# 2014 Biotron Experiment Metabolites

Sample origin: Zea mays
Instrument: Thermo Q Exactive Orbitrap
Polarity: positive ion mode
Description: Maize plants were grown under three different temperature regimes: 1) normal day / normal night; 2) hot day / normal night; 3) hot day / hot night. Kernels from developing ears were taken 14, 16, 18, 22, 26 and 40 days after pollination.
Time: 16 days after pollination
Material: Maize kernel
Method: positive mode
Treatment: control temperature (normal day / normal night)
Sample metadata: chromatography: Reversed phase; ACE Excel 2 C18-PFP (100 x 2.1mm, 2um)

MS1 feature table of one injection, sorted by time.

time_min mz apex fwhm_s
0.89 307.102 1.6e6 3
0.89 475.178 1.6e6 4
0.89 504.192 1.6e6 2
0.89 247.082 1.2e6 2
0.89 186.076 1.2e6 2
0.89 235.129 1.2e6 2
0.89 418.156 1.2e6 6
0.89 187.108 1.1e6 2
0.89 253.072 1.1e6 2
0.89 182.048 1.0e6 2
0.89 298.097 9.7e5 3
0.89 168.990 9.2e5 4
0.89 117.068 8.8e5 2
0.89 652.231 7.4e5 4
0.90 138.055 4.6e7 2
0.90 261.037 4.2e6 8
0.90 388.182 2.8e6 4
0.90 135.096 2.6e6 2
0.90 162.077 1.9e6 4
0.90 428.037 1.9e6 3
0.90 203.150 1.6e6 2
0.90 159.065 1.4e6 3
0.90 187.001 8.4e5 10
0.91 476.162 4.2e6 5
0.91 175.108 1.7e6 5
0.91 243.027 1.1e6 7
0.91 225.016 9.6e5 8
0.92 98.985 3.9e6 8
0.93 90.527 7.0e5 3
0.94 203.052 5.3e6 6
0.94 205.068 3.2e6 5
0.94 238.038 8.2e5 3
0.95 281.071 1.8e6 7
0.95 139.531 9.8e5 6
0.99 365.105 4.4e7 15
0.99 704.214 1.4e6 10
0.99 707.220 1.3e6 13
0.99 541.141 7.1e5 14
1.00 533.153 4.3e6 12
1.00 387.039 9.4e5 13
1.01 370.084 1.1e6 12
1.02 211.552 3.9e6 8
1.02 220.557 9.1e5 8
1.02 160.037 8.4e5 4
1.03 200.044 5.3e6 9
1.03 191.039 1.3e6 10
1.08 362.096 6.1e6 14
1.09 460.205 1.8e6 7
1.10 258.049 7.8e6 8
1.10 146.165 1.3e6 37
1.11 203.150 2.3e6 8
1.14 157.011 1.5e7 8
1.14 306.998 1.8e6 8
1.14 140.005 1.0e6 8
1.14 89.024 9.0e5 8
1.14 324.058 8.5e5 8
1.15 154.003 6.9e6 7
1.15 221.013 1.1e6 6
1.15 197.004 1.1e6 10
1.15 178.993 1.0e6 13
1.15 322.971 7.5e5 7
1.17 118.087 8.3e7 10
1.17 116.511 2.4e6 17
1.17 125.516 2.0e6 18
1.17 190.987 8.3e5 18
1.18 72.082 5.1e6 10
1.18 218.981 1.4e6 18
1.21 131.118 1.3e6 8
1.21 215.016 7.8e5 12
1.22 428.036 1.3e6 12
1.23 177.039 1.1e7 10
1.24 199.021 3.4e6 9
1.24 141.018 2.4e6 10
1.24 175.008 1.7e6 9
1.24 194.066 8.3e5 10
1.25 162.076 9.1e5 12
1.29 137.516 2.4e6 11
1.29 113.024 8.2e5 153
1.30 189.124 2.8e6 13
1.34 325.042 3.8e6 16
1.34 347.025 1.2e6 15
1.35 130.086 7.9e5 13
1.36 219.098 1.7e6 10
1.41 257.060 1.5e6 7
1.42 497.147 9.6e5 8
1.50 150.059 2.7e7 7
1.50 133.032 2.8e6 7
1.50 104.054 1.2e6 8
1.50 124.040 7.4e5 8
1.64 136.062 1.4e6 12
1.67 335.094 8.6e5 9
1.69 308.090 2.9e7 10
1.69 330.071 1.2e6 9
1.75 223.031 8.6e5 14
1.81 348.070 1.1e7 15
1.81 214.026 9.8e5 9
1.89 140.069 2.0e6 33
1.96 130.050 3.1e6 9
2.02 154.518 5.3e6 10
2.02 157.014 2.8e6 9
2.02 136.508 9.1e5 13
2.03 215.016 3.4e7 9
2.03 129.019 1.5e7 9
2.03 210.061 1.2e7 9
2.03 212.008 8.9e6 8
2.03 147.029 8.8e6 9
2.03 175.024 5.9e6 9
2.03 193.035 4.0e6 9
2.03 308.021 3.1e6 6
2.03 139.003 2.0e6 9
2.03 236.998 1.3e6 12
2.03 238.092 8.8e5 6
2.03 423.008 7.9e5 9
2.03 438.981 7.8e5 8
2.04 276.986 1.4e6 13
2.04 157.021 1.3e6 14
2.04 255.009 7.2e5 10
2.06 145.513 6.2e6 14
2.06 122.510 7.3e5 13
2.07 364.064 7.3e5 14
2.11 139.051 1.2e6 8
2.31 132.102 3.0e7 9
2.31 86.097 2.3e6 9
2.38 175.008 7.8e5 9
2.41 275.007 3.1e6 7
2.41 202.986 2.0e6 10
2.41 119.034 1.6e6 7
2.41 181.009 1.5e6 10
2.41 218.958 1.2e6 10
2.41 162.998 1.1e6 10
2.41 129.026 1.1e6 10
2.41 220.997 9.7e5 10
2.41 198.972 8.3e5 10
2.41 193.002 7.2e5 10
2.42 101.024 1.4e7 7
2.42 117.518 2.7e6 10
2.42 174.992 2.1e6 10
2.42 147.013 1.9e6 7
2.42 108.513 1.7e6 12
2.42 141.016 1.5e6 7
2.42 198.008 7.8e5 10
2.45 120.021 1.2e6 12
2.58 142.165 1.6e6 8
2.62 132.102 3.7e7 9
2.63 86.097 2.4e6 8
3.01 113.035 9.2e5 12
3.06 139.051 1.2e6 9
3.56 182.082 3.4e7 9
3.56 165.055 3.4e6 10
3.56 136.076 2.1e6 9
3.56 204.063 9.4e5 9
3.76 332.563 2.4e6 25
3.77 123.056 1.9e6 26
4.73 136.953 2.8e6 226
4.92 126.999 1.2e6 204
5.10 102.971 5.8e6 197
5.12 130.965 1.3e6 196
5.13 118.943 1.8e6 271
5.14 99.004 8.7e5 227
5.15 116.967 3.3e6 203
5.19 144.962 1.0e6 201
5.22 84.961 2.1e6 199
5.28 166.986 8.0e5 190
5.29 120.981 4.3e6 195
5.29 135.946 1.4e6 204
5.34 148.976 3.1e6 196
5.35 140.068 2.7e6 306
5.43 153.956 1.1e6 202
5.50 163.940 7.1e5 202
5.60 143.997 3.6e6 264
5.77 88.024 3.3e6 217
5.79 159.969 3.0e6 296
5.79 184.986 8.8e5 311
5.81 79.019 4.5e6 55
5.88 125.986 3.8e6 330
5.88 141.959 3.3e6 301
5.89 122.020 1.1e6 58
5.94 268.104 2.9e6 7
5.94 150.014 1.5e6 76
5.95 141.978 7.6e5 69
6.01 139.982 3.5e6 254
6.04 176.972 7.2e5 270
6.09 70.013 1.0e6 115
6.10 182.986 3.2e6 107
6.11 186.956 9.4e5 109
6.27 113.964 7.1e5 114
6.35 158.961 2.8e6 115
6.37 166.086 4.2e7 6
6.37 120.081 6.0e6 6
6.38 284.099 4.0e6 4
6.38 152.057 1.4e6 4
6.39 99.532 5.9e6 96
6.44 81.521 3.4e6 25
6.45 90.527 1.7e7 108
6.62 89.507 8.5e5 22
6.64 538.127 8.5e5 4
6.67 81.521 4.2e6 12
6.70 142.052 1.5e6 5
6.71 89.507 9.2e5 6
6.76 158.081 2.9e6 11
6.76 220.119 1.6e6 4
6.76 180.063 7.7e5 11
6.77 98.513 4.4e6 195
6.82 91.028 1.2e6 108
6.82 89.507 1.1e6 6
6.82 194.118 7.0e5 57
6.96 180.159 9.2e5 31
7.01 162.998 1.5e6 97
7.12 89.507 1.3e6 18
7.15 157.084 5.7e6 26
7.15 135.102 3.2e6 25
7.17 202.565 7.5e5 4
7.19 261.131 1.5e6 6
7.19 284.208 1.2e6 5
7.24 197.544 3.2e6 5
7.24 337.090 1.5e6 5
7.24 332.135 1.3e6 5
7.24 177.031 1.3e6 5
7.24 114.092 7.7e5 52
7.28 89.507 1.3e6 5
7.29 81.521 6.9e6 38
7.33 89.507 1.4e6 3
7.35 81.521 7.2e6 4
7.38 146.117 1.3e6 6
7.43 305.157 1.3e6 4
7.43 328.234 7.3e5 4
7.45 298.097 4.5e6 4
7.46 199.988 1.6e6 243
7.47 145.035 2.6e6 216
7.48 89.507 1.4e6 9
7.48 171.993 1.0e6 250
7.53 149.041 9.2e5 4
7.58 245.560 8.5e6 7
7.58 111.541 1.0e6 257
7.58 266.074 7.9e5 6
7.58 237.572 7.0e5 8
7.59 389.087 5.3e6 5
7.59 208.061 1.6e6 5
7.59 573.639 9.9e5 4
7.60 370.112 5.3e7 5
7.60 392.096 1.8e7 5
7.60 225.048 1.3e7 7
7.60 111.040 1.1e7 281
7.60 761.199 1.5e6 4
7.60 233.034 1.5e6 7
7.60 253.546 1.1e6 7
7.60 162.055 9.4e5 5
7.60 739.217 8.2e5 4
7.60 204.533 8.0e5 7
7.66 265.155 3.1e6 4
7.67 287.136 2.0e6 4
7.68 89.507 1.4e6 3
7.70 171.099 2.0e6 13
7.72 146.165 1.3e6 102
7.73 208.116 1.1e7 4
7.73 191.090 2.7e6 4
7.73 207.110 2.5e6 5
7.74 205.098 1.2e7 5
7.74 188.071 2.9e6 5
7.76 89.507 1.5e6 8
7.82 81.521 7.8e6 16
7.86 360.105 1.3e6 5
7.86 229.566 9.5e5 5
7.86 209.053 7.9e5 5
7.87 338.123 1.1e7 5
7.87 290.078 6.4e6 5
7.87 522.158 5.9e6 5
7.87 269.565 3.0e6 5
7.87 517.203 1.6e6 5
7.87 130.065 1.3e6 6
7.87 277.551 9.2e5 5
7.92 81.521 7.0e6 4
7.92 254.560 1.4e6 5
7.92 89.507 1.3e6 4
7.92 492.150 7.9e5 5
7.94 265.154 1.5e6 5
7.94 287.137 9.7e5 6
7.98 376.100 7.1e5 6
7.99 147.031 1.8e6 285
7.99 89.507 1.5e6 7
8.00 198.107 1.4e6 4
8.00 154.990 9.0e5 260
8.00 149.117 8.7e5 8
8.01 173.030 1.2e6 231
8.02 208.060 5.7e6 4
8.02 164.534 2.7e6 4
8.02 185.047 1.8e6 4
8.02 230.043 1.0e6 4
8.02 130.160 1.0e6 16
8.16 275.074 8.6e6 5
8.16 492.150 5.4e6 5
8.16 470.168 3.1e6 5
8.16 487.191 2.7e6 5
8.16 283.059 1.2e6 5
8.16 295.587 8.5e5 6
8.16 489.141 7.9e5 3
8.16 254.559 7.0e5 5
8.19 338.123 6.6e6 7
8.19 522.158 1.7e6 6
8.19 269.565 1.5e6 5
8.19 290.078 1.2e6 6
8.20 130.065 1.2e6 7
8.22 229.566 1.9e6 6
8.22 360.104 1.0e6 7
8.22 209.052 9.0e5 6
8.30 194.045 5.2e6 4
8.30 212.055 3.2e6 4
8.30 396.089 1.8e6 4
8.30 227.045 1.3e6 5
8.30 247.558 8.9e5 5
8.30 166.050 8.8e5 4
8.31 492.151 2.4e6 5
8.31 470.169 1.7e6 5
8.31 275.575 1.0e6 6
8.33 254.560 1.0e6 6
8.42 94.046 3.4e6 260
8.42 89.507 1.4e6 16
8.50 81.521 8.6e6 37
8.52 194.115 1.8e6 16
8.52 89.507 1.5e6 4
8.54 172.133 1.1e6 15
8.56 192.065 1.1e7 5
8.56 156.537 4.6e6 5
8.56 177.050 3.6e6 5
8.56 146.061 1.2e6 5
8.56 174.055 1.2e6 5
8.56 164.523 9.1e5 5
8.66 110.522 1.3e6 248
8.67 139.018 1.1e6 241
8.69 89.507 1.5e6 12
8.74 111.021 3.1e6 373
8.75 109.023 1.0e6 243
8.80 89.507 1.5e6 4
8.81 110.021 1.5e7 252
8.84 167.084 1.4e6 5
8.85 167.013 7.1e6 251
8.92 185.115 4.9e6 6
8.92 163.133 2.6e6 6
8.93 89.507 1.5e6 15
8.95 81.521 9.0e6 28
8.95 222.077 1.3e6 5
8.97 244.058 1.2e6 5
9.05 239.090 1.3e6 6
9.08 81.521 9.1e6 9
9.08 102.536 6.2e6 260
9.10 112.018 1.2e6 368
9.20 104.031 1.8e6 256
9.27 102.034 7.1e7 267
9.27 81.521 9.3e6 28
9.28 225.076 7.4e5 6
9.30 88.076 1.1e6 387
9.33 155.060 7.5e5 5
9.40 89.507 1.3e6 5
9.52 251.162 1.1e6 5
9.53 89.507 1.4e6 13
9.55 208.040 9.7e5 261
9.55 213.110 7.8e5 10
9.60 233.100 2.0e6 5
9.60 195.138 1.7e6 5
9.61 212.586 2.1e6 5
9.62 102.533 7.5e5 287
9.67 89.508 1.3e6 3
9.72 81.521 8.6e6 20
9.75 89.507 1.4e6 7
9.89 233.078 7.2e5 5
9.96 176.071 1.3e6 6
10.04 81.521 8.3e6 8
10.15 81.521 8.2e6 3
10.17 89.507 1.3e6 6
10.22 81.521 8.3e6 18
10.22 195.138 9.9e5 5
10.28 326.233 2.4e6 4
10.28 269.127 9.7e5 4
10.32 213.146 1.8e6 5
10.48 89.507 1.1e6 59
10.54 122.548 2.1e7 249
10.54 123.049 2.2e6 248
10.66 81.521 7.9e6 31
10.70 244.192 1.2e6 5
10.87 333.105 5.2e6 11
10.92 326.232 9.6e5 5
11.23 195.174 1.2e6 6
11.26 81.521 6.3e6 10
11.47 81.521 6.2e6 6
11.48 89.508 8.9e5 15
11.50 250.178 1.2e6 16
11.51 228.197 1.3e6 16
11.56 190.087 3.7e6 6
11.56 130.066 1.3e6 6
11.57 81.521 5.5e6 11
11.70 205.123 1.1e6 6
11.74 89.508 7.0e5 37
11.79 353.231 7.0e5 6
12.10 338.268 1.9e6 5
12.25 338.267 1.1e6 7
12.28 311.186 7.4e5 5
12.49 437.194 7.0e5 5
12.50 129.128 1.1e6 5
12.56 354.285 1.1e6 6
12.69 200.201 1.2e7 7
